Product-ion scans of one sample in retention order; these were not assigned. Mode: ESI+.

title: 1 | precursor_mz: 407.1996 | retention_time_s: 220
# mz abundance
85.0623 12
111.0805 15
141.0522 12
159.0446 14
163.0451 12
167.0721 16
168.0414 14
179.0321 14
188.0972 13
203.0869 16
209.0789 14
217.0815 12
217.1519 12
223.0995 14
231.1334 13
233.1119 34
239.0015 14
239.1339 18
247.0450 15
249.1095 14
251.1233 67
295.1488 14
313.1655 14
319.2101 15
377.0239 13
405.1863 23
405.2447 33
407.2046 100

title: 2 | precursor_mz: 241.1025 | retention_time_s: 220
# mz abundance
93.0666 11
97.0545 14
100.0456 18
101.0580 15
105.0710 18
119.0842 17
125.0976 15
131.0835 10
137.0577 19
143.1126 13
145.0584 10
149.0892 13
155.0640 13
157.0467 12
172.9926 17
179.0881 9
191.1467 18
193.0816 10
203.0528 11
205.1554 11
209.1624 12
222.1160 10
228.0766 20
241.1020 100

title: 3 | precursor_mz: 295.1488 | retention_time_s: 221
# mz abundance
93.0570 28
121.0350 24
123.0811 22
134.0528 36
135.1195 32
147.0802 29
149.1281 23
161.1005 25
181.0496 23
183.0918 24
184.1010 23
191.0961 32
201.1618 23
205.1160 22
210.0274 23
215.1142 31
228.2210 24
239.0538 24
242.1366 25
243.1044 31
249.1058 23
250.1347 24
265.2153 22
268.1096 29
274.0705 41
276.1300 23
293.1508 28
295.1533 100

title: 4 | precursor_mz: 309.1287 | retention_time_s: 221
# mz abundance
85.0297 11
99.0840 9
105.0685 11
123.0439 9
137.0976 8
141.0950 9
153.0913 12
159.1178 10
162.0299 9
167.1086 10
178.9899 8
179.0325 13
179.1072 11
179.1311 9
197.9858 10
205.1758 12
217.9866 9
230.0966 15
263.1282 11
267.0482 10
269.1579 9
275.0380 11
275.1951 13
290.2105 18
291.2179 9
294.1274 9
307.1500 9
309.1299 100

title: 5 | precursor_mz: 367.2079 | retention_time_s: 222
# mz abundance
87.0614 20
99.0424 32
99.0563 31
105.0671 21
123.0836 19
129.0534 24
130.0507 22
165.0912 18
165.1347 20
181.1223 19
183.0959 36
183.1407 22
184.0771 24
185.1134 21
197.1209 21
211.1781 19
220.1442 18
241.1527 16
249.1472 29
265.1640 23
267.1670 37
306.2027 26
350.1631 19
352.1708 20
353.1208 20
365.1482 32
365.1942 67
367.2105 100

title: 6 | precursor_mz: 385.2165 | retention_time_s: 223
# mz abundance
95.0794 26
124.8352 18
134.9909 19
139.0751 17
151.0999 21
175.0816 28
191.0709 19
198.1091 25
214.0936 19
218.0366 18
245.0931 18
247.0393 17
269.1252 21
272.0977 35
285.2471 20
311.1131 18
334.2275 17
342.2484 18
351.1169 37
365.2020 19
367.2363 19
367.2614 18
369.1278 18
370.1923 18
383.2033 29
383.2916 19
383.3696 25
385.2197 100

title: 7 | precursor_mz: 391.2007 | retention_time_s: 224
# mz abundance
85.0386 62
93.0802 77
102.0536 52
107.0709 54
107.0874 50
141.0950 63
163.1472 60
165.0477 71
181.0490 60
221.0747 52
227.1292 90
228.1342 50
235.0941 52
238.1438 56
245.1414 71
269.1122 62
277.1093 65
278.1114 52
279.2151 90
295.0879 69
316.0732 54
359.1563 62
372.1856 73
373.1985 94
382.2202 75
389.1504 52
389.1926 58
389.2505 100

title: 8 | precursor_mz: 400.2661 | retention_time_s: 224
# mz abundance
76.9282 3
83.0522 3
85.0316 3
95.0852 3
107.0791 3
109.0978 6
141.0903 3
144.1008 5
148.1038 3
163.0250 3
165.0988 3
197.1490 4
205.1842 3
210.1345 3
221.0196 3
221.1203 3
228.0770 3
230.1267 3
247.0860 3
258.1788 3
266.1084 3
305.1650 3
340.8166 4
346.2054 3
347.1546 3
349.1852 4
383.2057 4
400.2690 100

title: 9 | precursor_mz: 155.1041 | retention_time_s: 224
# mz abundance
93.0709 18
95.0483 40
95.0638 16
95.0860 35
95.1029 19
99.0800 19
101.0602 18
105.0344 16
109.1005 45
113.0603 16
113.0984 18
113.9654 19
120.0928 19
127.0746 12
127.1105 29
137.0579 12
137.0956 19
138.0623 17
139.0727 21
142.0523 19
145.0587 21
151.0068 16
152.0069 14
155.1063 100

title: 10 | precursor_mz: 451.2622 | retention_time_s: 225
# mz abundance
110.0713 12
123.0814 12
161.0578 12
177.0502 12
189.1232 13
207.1503 13
213.1156 12
219.0994 14
225.1122 14
227.1237 19
228.1311 14
233.0769 14
243.0583 12
243.1219 13
245.1379 17
267.1490 12
293.1138 11
319.1537 12
333.1797 14
335.1893 11
337.1390 11
360.1873 13
375.1399 14
387.1821 16
393.2487 15
449.1406 12
449.2618 48
451.2655 100

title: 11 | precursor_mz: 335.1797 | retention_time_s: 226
# mz abundance
97.0254 8
115.1110 10
127.0412 9
137.0512 8
137.0675 10
142.0302 11
147.1024 9
175.0660 10
192.1315 12
195.0910 7
205.0848 11
209.0048 8
219.0526 7
219.1145 9
223.0973 9
239.1686 9
249.1098 9
250.0915 10
256.1748 9
261.0716 8
273.0998 9
283.1124 8
287.0802 9
293.0768 8
298.1512 7
327.6599 9
333.1757 12
335.1831 100

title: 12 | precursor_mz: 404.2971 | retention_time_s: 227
# mz abundance
93.0680 6
109.1030 15
123.1149 5
137.0995 7
145.0447 7
164.1055 6
167.0704 6
167.1064 6
180.0791 6
183.1628 6
204.1223 5
221.0707 5
233.0703 5
233.1159 6
262.1639 6
291.1653 9
304.0954 5
306.2315 6
307.1557 5
338.1245 8
349.2234 10
356.2910 5
364.2173 7
366.1163 5
389.2341 11
402.2956 9
402.7351 7
404.3014 100

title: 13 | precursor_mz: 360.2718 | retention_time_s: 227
# mz abundance
101.0625 65
105.0348 69
105.1123 59
107.0877 61
127.0705 57
134.0363 78
135.0769 63
141.0513 69
152.0835 63
154.0942 75
162.0253 55
167.0369 78
177.0613 71
184.0714 92
185.0760 65
199.0161 69
203.1277 88
211.0774 65
219.1001 67
237.1099 65
257.1419 75
270.1790 65
283.1932 100
301.1542 63
329.1039 63
330.1126 75
331.9496 57
341.1671 57

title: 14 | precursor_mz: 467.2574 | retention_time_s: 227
# mz abundance
91.0569 46
101.0705 33
109.0648 33
121.0992 39
177.1249 35
183.0766 35
195.1246 40
208.1021 37
222.1260 36
225.1073 38
251.1299 60
253.0958 35
266.0378 43
277.1090 39
286.0457 40
294.1009 40
306.0886 37
309.1483 35
326.0977 35
333.1263 31
365.1970 42
377.0761 35
380.1969 33
393.2045 35
409.2516 36
447.1678 33
449.1872 34
465.2498 100

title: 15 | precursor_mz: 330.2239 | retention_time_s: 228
# mz abundance
85.0229 18
99.0803 12
107.0506 13
113.0545 11
114.0623 13
127.1603 11
139.1059 11
141.0717 10
151.0415 10
169.0349 11
169.1192 11
181.0236 10
184.0750 11
189.1100 24
193.1018 13
205.0736 10
209.1181 10
210.1264 11
233.1562 13
255.2165 11
256.0826 10
279.0893 11
283.1797 11
292.9816 13
295.1855 12
298.1617 11
328.2194 11
330.2277 100

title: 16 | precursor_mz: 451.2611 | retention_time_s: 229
# mz abundance
97.0235 9
125.0960 10
143.1086 9
177.0930 10
181.0450 12
183.0953 8
191.1062 10
207.1005 10
220.1199 10
221.1001 8
234.1019 8
239.0918 10
253.1844 8
261.1329 9
265.0954 10
267.1269 9
309.1286 9
311.0418 10
322.7867 9
347.1892 8
365.1298 8
393.1721 8
394.2001 10
413.2310 9
415.2600 10
442.1869 8
449.2509 42
451.2655 100

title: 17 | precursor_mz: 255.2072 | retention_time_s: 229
# mz abundance
99.0466 14
111.0453 9
120.0734 17
131.0841 15
133.1028 16
145.0974 11
148.1163 13
159.1055 10
173.1322 14
175.1162 8
180.0255 16
181.0450 11
182.0755 9
184.1207 17
194.0827 12
201.1428 13
210.1178 12
211.1525 11
219.1353 9
222.1586 3
226.8282 4
227.1762 19
239.0887 8
241.0636 16
245.0687 15
255.2107 100

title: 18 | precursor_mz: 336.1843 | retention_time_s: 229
# mz abundance
97.0647 48
99.0803 79
105.0347 93
121.0618 69
131.0887 55
151.0121 55
159.1106 57
162.0100 57
175.0029 50
175.1110 69
188.1527 64
189.1374 90
202.1099 71
210.0716 50
210.9731 48
211.0975 55
212.1317 50
233.1066 74
253.1527 50
270.1789 62
277.1696 55
290.1388 52
294.6782 48
299.1796 88
300.1630 50
301.0815 100
305.1345 62
317.2789 62

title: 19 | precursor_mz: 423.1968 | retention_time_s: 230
# mz abundance
99.0424 25
111.0766 29
123.0388 44
132.0455 24
158.0971 23
170.0823 31
171.1157 31
180.0119 29
180.9992 28
184.0718 27
201.1255 24
235.0859 25
271.1908 28
301.1051 24
304.1190 24
309.1672 30
336.1820 25
349.2137 25
363.2252 26
373.1295 27
377.2082 24
378.1936 31
379.1625 24
394.1480 31
405.1780 38
421.1902 28
421.2265 44
423.2001 100

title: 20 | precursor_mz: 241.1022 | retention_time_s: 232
# mz abundance
85.0423 22
97.1019 28
121.0638 33
122.1003 30
138.9859 17
139.0775 19
143.0558 27
152.1102 21
171.0915 30
176.0739 16
177.1007 27
183.1004 48
195.0435 27
195.1019 19
207.1403 14
209.0248 8
213.0461 21
224.1454 15
225.1543 20
227.0604 20
229.1040 28
232.0311 16
233.0363 18
237.0818 20
241.1028 100

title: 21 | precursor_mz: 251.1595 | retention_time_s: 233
# mz abundance
116.9881 6
137.0582 5
149.0167 3
149.0459 5
149.1359 4
167.0599 4
169.1176 4
173.1399 5
175.1925 6
191.1088 3
193.0850 4
203.1330 5
209.9386 5
217.0647 2
232.9331 6
233.1500 12
233.1794 3
235.0930 3
235.7561 2
241.0788 4
241.2675 3
245.0342 4
251.1619 100

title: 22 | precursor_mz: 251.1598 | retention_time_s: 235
# mz abundance
96.0862 8
97.0667 3
98.8861 1
98.9732 9
99.0783 6
109.0564 5
113.9623 5
128.1052 5
135.0791 8
136.0739 8
167.1115 5
189.1237 5
191.0704 6
214.9282 5
226.9781 5
227.9639 6
231.9101 8
233.1187 5
233.1583 5
234.1080 11
234.1506 6
234.9519 11
235.1054 4
235.1329 8
247.0461 4
247.0836 5
249.0723 3
251.1621 100

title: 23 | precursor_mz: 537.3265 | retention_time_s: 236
# mz abundance
111.0432 64
119.0869 57
149.0801 77
160.9900 59
172.1065 57
179.0702 64
179.1102 57
192.1060 55
193.1156 55
214.1611 63
237.1159 61
263.0512 63
285.1704 66
293.1410 61
307.1528 100
317.1653 57
321.1768 64
336.1643 59
337.1165 73
348.1952 63
368.2148 64
406.4240 57
437.1759 64
482.2436 59
506.1887 64
517.2316 91
517.2708 68
535.3282 68

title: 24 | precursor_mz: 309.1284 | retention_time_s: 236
# mz abundance
81.0717 9
94.0745 10
98.0541 7
99.0822 8
109.0294 8
124.0801 8
133.1005 8
137.0979 7
138.0369 12
147.0808 11
147.1194 7
164.1436 10
191.0594 9
198.0759 13
209.0856 9
210.1495 9
211.0251 7
227.1552 8
239.0856 10
267.0976 16
273.1000 9
277.1298 11
287.0736 9
291.1641 8
293.1384 9
293.1951 11
299.1528 8
309.1296 100

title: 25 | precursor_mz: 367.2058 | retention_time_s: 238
# mz abundance
125.0579 20
128.1140 21
131.0862 20
133.0995 21
139.0470 19
157.1021 24
165.0888 24
167.0829 43
181.1586 26
184.0699 56
184.1096 24
197.1328 40
199.1449 25
211.0987 20
211.1451 26
213.1601 23
225.1693 23
239.1531 21
244.1744 32
249.1537 20
253.1939 96
271.2050 22
307.1376 20
351.1683 40
352.1561 21
365.1963 32
365.2354 35
367.2092 100

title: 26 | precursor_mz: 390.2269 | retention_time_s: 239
# mz abundance
91.0509 35
95.0890 30
143.0508 20
175.1236 23
177.1322 23
184.0769 21
211.1113 22
220.0879 22
227.1305 21
245.1334 22
251.2015 32
251.3017 24
257.1057 26
269.2219 39
285.0720 23
286.1254 23
310.1494 26
315.2309 21
353.1989 34
358.1453 23
359.1510 22
361.1750 25
368.0531 24
371.1531 24
373.2790 21
388.1857 39
388.7023 26
390.2327 100

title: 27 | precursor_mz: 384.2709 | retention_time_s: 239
# mz abundance
80.0241 14
99.0344 14
112.1220 14
123.0769 20
125.0889 18
139.0749 15
163.1470 19
165.0910 16
167.1006 14
173.1369 14
177.1587 16
184.0769 25
205.1642 19
209.1339 15
213.1629 20
221.0491 14
253.2005 14
267.1586 15
271.2049 18
307.1719 14
351.2184 15
367.2017 15
382.1186 17
382.1926 20
382.2271 17
382.2526 19
382.6794 17
384.2719 100

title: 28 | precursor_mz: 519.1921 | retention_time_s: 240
# mz abundance
121.0834 17
135.0394 11
189.1423 12
212.1601 12
213.1679 11
226.1203 11
261.1106 23
271.2003 12
277.1694 11
281.1784 20
282.0874 11
314.1147 11
315.0719 12
317.1609 11
361.2917 11
378.2358 11
383.0458 14
417.2456 11
431.1166 13
443.1578 11
455.1906 11
472.1757 11
484.2517 15
500.2859 12
501.2453 11
501.2647 14
517.2546 14
519.1948 100

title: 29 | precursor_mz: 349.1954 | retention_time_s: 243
# mz abundance
105.0692 9
157.1095 8
163.0710 9
167.0905 9
169.0838 9
173.0979 9
191.0673 8
195.1006 8
201.1227 10
203.8800 9
205.1559 10
208.0527 8
227.0588 8
245.1338 11
251.1169 12
252.9052 8
253.1917 16
254.0847 9
255.1874 10
257.1477 8
258.1034 9
293.1345 8
313.1734 8
335.1458 8
347.1401 8
347.1870 12
347.3183 10
349.1994 100

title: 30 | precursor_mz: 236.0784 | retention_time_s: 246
# mz abundance
99.0266 12
100.9943 16
105.0325 12
105.0652 21
111.0451 32
113.0584 14
117.0721 17
137.0348 14
139.0564 12
145.0133 19
151.0461 11
154.0543 18
155.0703 12
156.0729 12
163.0252 14
163.0735 13
167.0016 12
169.0373 13
172.0593 13
181.0206 14
197.0120 12
203.0336 14
203.0563 15
214.0854 31
217.0792 15
218.1074 16
229.0963 19
236.0817 100

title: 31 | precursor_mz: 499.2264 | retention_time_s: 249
# mz abundance
115.1108 33
136.0805 26
165.0835 32
171.1173 32
199.0617 26
239.1589 25
259.0991 27
261.1069 100
262.1167 38
291.1294 30
291.1872 25
312.1483 26
343.1407 26
344.1778 24
359.1147 25
363.0085 27
407.1259 25
425.8525 26
437.2372 25
443.1353 43
443.3004 29
466.1713 32
467.2253 28
479.1641 26
493.2109 30
496.3472 26
497.1530 25
497.2351 55

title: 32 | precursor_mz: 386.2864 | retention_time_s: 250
# mz abundance
85.0262 4
95.0845 8
99.0814 9
108.0919 4
109.1017 5
123.1101 4
163.1455 5
171.0757 4
189.1625 7
205.1551 7
211.0983 4
223.1705 15
224.1799 6
229.1400 5
309.2080 6
310.2090 4
333.1689 4
343.1479 4
384.2095 6
384.2736 100
386.2886 70

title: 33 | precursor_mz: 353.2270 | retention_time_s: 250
# mz abundance
125.0222 8
151.1733 6
157.1069 6
161.1312 7
175.0710 7
181.0661 6
184.0744 5
185.1323 5
191.1443 7
209.0824 5
212.1341 6
217.1054 5
225.0974 5
225.2139 5
228.0921 6
233.1456 5
251.1630 7
253.1870 7
254.1481 6
254.1925 5
287.1810 5
319.1895 5
324.1649 7
332.1991 6
334.1620 6
351.2119 17
351.2408 8
353.2289 100

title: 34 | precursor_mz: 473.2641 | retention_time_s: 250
# mz abundance
100.0836 25
137.0627 26
139.0751 33
145.0803 26
159.1152 29
173.0663 29
175.1020 29
176.1134 31
179.0485 73
181.1009 35
207.1373 28
214.1315 27
215.1848 26
227.1256 42
233.0392 25
241.1156 32
246.0512 32
249.1095 35
249.1399 33
261.2168 32
278.2210 27
289.1891 27
295.2323 26
299.2142 36
313.2084 27
347.2401 25
431.2491 32
473.2679 100

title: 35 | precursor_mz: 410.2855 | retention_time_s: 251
# mz abundance
93.0705 12
94.0741 6
131.0471 6
133.1026 6
142.9372 5
144.1039 7
157.0508 7
179.0642 7
185.1293 6
188.0672 6
214.1705 11
224.1389 6
232.1792 7
249.1059 5
261.1093 6
268.1259 6
270.1090 6
279.1913 6
299.1206 6
307.0739 6
312.0810 7
333.1993 6
335.2143 9
338.1046 6
363.2309 7
387.8622 7
391.2228 9
410.2885 100

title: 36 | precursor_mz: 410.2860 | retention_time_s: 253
# mz abundance
103.0235 18
103.0437 18
105.0693 19
107.0852 19
117.0912 18
129.0916 25
135.1165 18
142.9329 17
163.1444 17
169.1171 19
208.0839 17
209.1913 25
215.1777 18
225.1239 19
231.1608 20
273.1418 20
275.0871 21
303.0809 19
311.1671 18
327.1148 19
335.2253 25
347.2136 19
348.2274 17
350.2147 20
353.1755 18
371.1834 24
379.4215 18
410.2881 100

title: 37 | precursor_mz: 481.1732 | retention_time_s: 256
# mz abundance
99.0407 28
113.0627 35
123.0431 30
136.0460 29
145.1023 47
154.9311 29
177.0938 33
190.9526 57
208.9552 43
251.1290 31
263.1999 33
267.0814 29
267.1597 65
329.1843 48
347.1941 49
361.2133 35
401.2896 46
419.2574 34
427.1474 71
430.2981 33
443.1459 45
444.1479 41
445.1023 39
445.1500 69
463.1690 96
464.2054 36
479.2608 55
481.1762 100

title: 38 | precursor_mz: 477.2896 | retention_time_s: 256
# mz abundance
99.0426 16
101.0845 14
121.0991 30
163.1112 15
163.1476 18
167.1038 14
211.1294 14
233.0771 22
235.0964 15
260.0849 14
261.1132 40
261.2254 26
265.1402 20
279.2333 66
280.2317 25
297.2415 26
305.1535 17
321.1644 14
348.6786 15
365.1853 13
367.1801 14
434.3243 20
445.1573 28
457.2448 16
457.2859 22
459.1904 14
475.2404 17
475.2857 100

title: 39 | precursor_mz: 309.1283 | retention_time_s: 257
# mz abundance
99.0785 10
120.0999 9
125.0539 9
163.1148 9
165.0856 7
197.9867 13
209.1091 8
223.0623 10
229.0868 13
241.0394 10
245.0755 8
245.1067 14
245.1441 10
246.0710 9
253.0709 8
255.2043 11
263.1293 9
266.1682 8
273.1631 12
275.0689 12
289.0753 8
291.1635 11
291.2532 11
292.2022 11
298.1555 12
307.1531 13
307.1855 12
309.1306 100

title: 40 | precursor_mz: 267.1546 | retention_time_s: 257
# mz abundance
105.0778 6
109.0317 13
123.0797 10
127.0797 11
167.1067 10
175.1061 11
179.1053 14
189.1131 11
194.0748 13
208.0449 9
217.1211 9
221.2013 8
227.0957 12
231.1440 10
249.1458 8
249.1860 7
249.2080 8
250.1561 14
251.1862 12
267.1569 100

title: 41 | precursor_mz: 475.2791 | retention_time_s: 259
# mz abundance
85.0662 19
99.0464 19
99.0801 31
151.0364 21
163.1057 24
167.1319 19
218.0603 21
235.0197 21
245.1152 23
245.1391 26
247.1366 25
248.1394 21
249.1443 19
261.1113 28
262.1247 19
263.0885 25
279.2329 46
280.2279 21
295.1429 19
297.2438 58
305.2106 20
340.1776 23
383.1711 21
402.1910 26
438.9051 23
467.7383 23
473.2476 39
475.2833 100

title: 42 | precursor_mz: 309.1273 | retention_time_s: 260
# mz abundance
139.0774 12
157.0969 11
169.0966 14
173.0925 10
177.1297 11
179.0351 15
179.1151 8
190.0528 12
195.0906 7
200.8373 7
207.0943 11
223.1267 10
229.7553 17
230.0331 13
234.1623 8
236.0983 11
239.0019 7
245.1897 9
266.1734 10
274.1601 8
275.1568 8
275.2064 9
291.1328 10
291.1978 10
293.2080 9
295.0262 8
307.1653 9
309.1303 100

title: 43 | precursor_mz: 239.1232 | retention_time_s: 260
# mz abundance
99.0404 44
163.0806 37
165.1347 40
171.0679 65
175.1079 23
180.1133 42
183.1002 58
191.0975 81
194.1349 29
221.1144 37
239.1222 100

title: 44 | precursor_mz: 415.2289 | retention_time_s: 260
# mz abundance
85.0386 15
91.0585 18
93.0694 18
97.1006 13
99.0701 12
125.0968 19
131.0382 14
147.1191 15
154.0541 17
180.0812 15
189.1149 17
221.0759 15
227.1284 15
228.1327 19
235.0988 13
256.2158 13
264.1240 17
275.1237 15
279.2276 32
297.2361 21
301.0807 14
361.0382 15
364.1553 13
377.2025 15
381.2357 13
399.2416 17
401.2166 14
415.2326 100

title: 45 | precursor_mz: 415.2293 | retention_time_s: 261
# mz abundance
107.0833 15
108.0768 16
113.0582 17
125.0952 18
141.0028 15
142.9414 24
163.1508 20
181.0473 15
186.0412 15
189.1167 18
201.1169 15
209.1139 31
215.0709 19
227.1264 39
247.0831 18
250.2077 15
256.1935 15
261.2160 15
277.1027 17
279.2302 44
283.1757 15
305.0956 18
326.6581 15
355.1332 15
361.2445 16
397.1662 18
413.7103 17
415.2302 100

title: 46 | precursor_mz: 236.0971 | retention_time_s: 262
# mz abundance
93.0706 18
97.9889 8
107.0854 14
109.0999 8
113.0572 13
152.0757 23
153.0892 10
159.0098 11
163.0734 14
166.0342 13
177.0847 13
183.0329 14
204.0762 20
209.1139 16
213.0459 21
215.0884 18
217.0800 14
227.0542 12
227.0947 12
236.1009 100

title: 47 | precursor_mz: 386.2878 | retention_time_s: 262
# mz abundance
107.0513 8
117.0397 8
139.0798 9
141.1376 8
144.1065 8
147.0781 8
171.0966 10
177.0979 9
195.1324 8
203.1753 8
211.1375 9
236.1034 9
245.1835 8
254.1100 8
271.0857 9
291.0548 8
304.2335 8
336.9454 9
351.1826 9
351.2323 11
360.2063 8
367.2135 9
369.0973 9
369.2137 8
377.6978 9
384.2383 9
384.2687 14
386.2899 100

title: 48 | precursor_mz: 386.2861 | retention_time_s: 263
# mz abundance
96.0919 22
99.0464 17
119.0824 25
123.0660 24
134.1062 20
137.0930 17
153.0893 16
167.1086 27
189.1644 18
197.0735 16
205.0533 16
207.1718 20
211.1362 23
223.1656 21
227.1308 45
255.0793 17
285.1027 21
309.1966 18
311.2223 16
317.2216 16
358.1910 21
366.4241 16
367.2295 19
368.2662 19
369.2582 21
377.6787 21
383.0268 20
386.2908 100

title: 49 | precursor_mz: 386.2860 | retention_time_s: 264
# mz abundance
86.0165 21
109.0686 31
123.0791 20
123.1189 26
125.0937 22
138.1301 26
155.1039 22
165.1295 22
167.0750 22
168.1320 22
201.0801 22
201.1507 23
205.1613 19
211.0969 23
218.1071 32
225.1062 33
235.0804 25
238.1529 25
245.1460 27
247.1707 21
280.1241 31
284.1549 23
285.1061 21
329.2111 23
339.1825 25
367.1998 21
384.2763 100
386.2881 45

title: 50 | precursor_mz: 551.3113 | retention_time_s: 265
# mz abundance
123.0438 22
188.0456 19
254.9390 22
263.1312 19
285.0956 28
290.2034 22
291.0206 20
291.1667 21
308.1816 23
319.0683 26
325.1479 20
332.1861 22
335.1788 44
336.1780 32
337.1044 32
337.2085 22
349.0644 20
365.1973 20
381.1461 24
389.2838 24
420.7309 26
433.2611 24
435.2547 21
494.1622 20
518.2935 20
549.3122 82
549.3715 22
551.3115 100

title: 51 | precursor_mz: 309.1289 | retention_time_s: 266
# mz abundance
81.0697 9
99.0801 9
125.0957 12
147.1168 10
153.0868 10
163.1142 9
165.1322 10
171.0992 9
177.1404 9
183.1030 10
186.9387 14
189.1069 9
195.1352 12
203.0675 12
205.1644 8
212.1545 10
219.1113 8
227.1638 9
247.1239 9
251.1537 10
261.1227 11
265.0279 10
267.1622 10
275.2000 8
293.2070 15
307.1456 11
307.1845 9
309.1325 100

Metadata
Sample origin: Homo sapiens
Acquired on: maXis
Time: Week 4
Method: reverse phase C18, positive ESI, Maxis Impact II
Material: skin swab, armpit
Clinical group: healthy
Project: Lululemon clothes study
